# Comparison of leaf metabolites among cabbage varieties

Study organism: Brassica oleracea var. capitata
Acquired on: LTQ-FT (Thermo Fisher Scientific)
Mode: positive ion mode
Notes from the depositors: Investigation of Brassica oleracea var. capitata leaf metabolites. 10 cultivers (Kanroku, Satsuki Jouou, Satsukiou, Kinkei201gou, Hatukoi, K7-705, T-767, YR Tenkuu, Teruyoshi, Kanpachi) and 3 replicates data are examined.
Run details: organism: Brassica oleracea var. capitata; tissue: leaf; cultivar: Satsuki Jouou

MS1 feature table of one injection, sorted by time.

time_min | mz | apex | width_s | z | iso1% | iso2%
38.71 | 1134.746 | 6.9e3 | 33 | - | - | -
38.71 | 709.448 | 6.7e3 | 12 | - | - | -
38.74 | 811.900 | 1.1e4 | 20 | - | - | -
38.74 | 811.875 | 7.4e3 | 14 | - | - | -
38.77 | 266.232 | 4.8e4 | 55 | - | - | -
38.77 | 1104.705 | 1.4e4 | 63 | - | - | -
38.77 | 339.345 | 1.3e4 | 54 | - | - | -
38.77 | 324.207 | 8.0e3 | 19 | - | - | -
38.77 | 345.282 | 7.8e3 | 27 | - | - | -
38.77 | 707.480 | 6.1e3 | 12 | - | - | -
38.81 | 308.000 | 2.2e4 | 10 | - | - | -
38.81 | 249.206 | 1.8e4 | 25 | - | - | -
38.81 | 710.473 | 1.3e4 | 18 | - | - | -
38.81 | 541.614 | 1.2e4 | 29 | - | - | -
38.84 | 1119.650 | 1.7e4 | 72 | 1 | 45 | -
38.87 | 726.345 | 1.6e4 | 25 | - | - | -
38.87 | 379.044 | 8.5e3 | 27 | - | - | -
38.87 | 378.018 | 7.8e3 | 64 | - | - | -
38.90 | 478.292 | 3.5e4 | 10 | - | - | -
38.90 | 1101.630 | 8.6e3 | 17 | - | - | -
38.90 | 1119.767 | 8.4e3 | 29 | - | - | -
38.94 | 708.434 | 7.4e3 | 58 | - | - | -
38.94 | 254.089 | 7.3e3 | 43 | - | - | -
38.94 | 561.818 | 7.3e3 | 16 | - | - | -
38.94 | 626.277 | 6.5e3 | 21 | - | - | -
38.97 | 671.464 | 2.1e4 | 17 | - | - | -
38.97 | 1124.723 | 1.4e4 | 37 | - | - | -
38.97 | 377.047 | 1.2e4 | 21 | - | - | -
38.97 | 612.289 | 1.2e4 | 19 | - | - | -
38.97 | 376.022 | 1.0e4 | 39 | - | - | -
38.97 | 235.185 | 7.9e3 | 12 | - | - | -
38.97 | 382.040 | 6.3e3 | 23 | - | - | -
39.00 | 308.000 | 2.4e4 | 23 | - | - | -
39.00 | 506.332 | 1.6e4 | 8 | - | - | -
39.00 | 843.454 | 1.0e4 | 41 | - | - | -
39.00 | 724.457 | 9.1e3 | 57 | - | - | -
39.00 | 1102.771 | 6.8e3 | 23 | - | - | -
39.03 | 1495.701 | 1.7e4 | 246 | - | - | -
39.03 | 1118.793 | 8.8e3 | 56 | - | - | -
39.03 | 727.511 | 7.5e3 | 17 | - | - | -
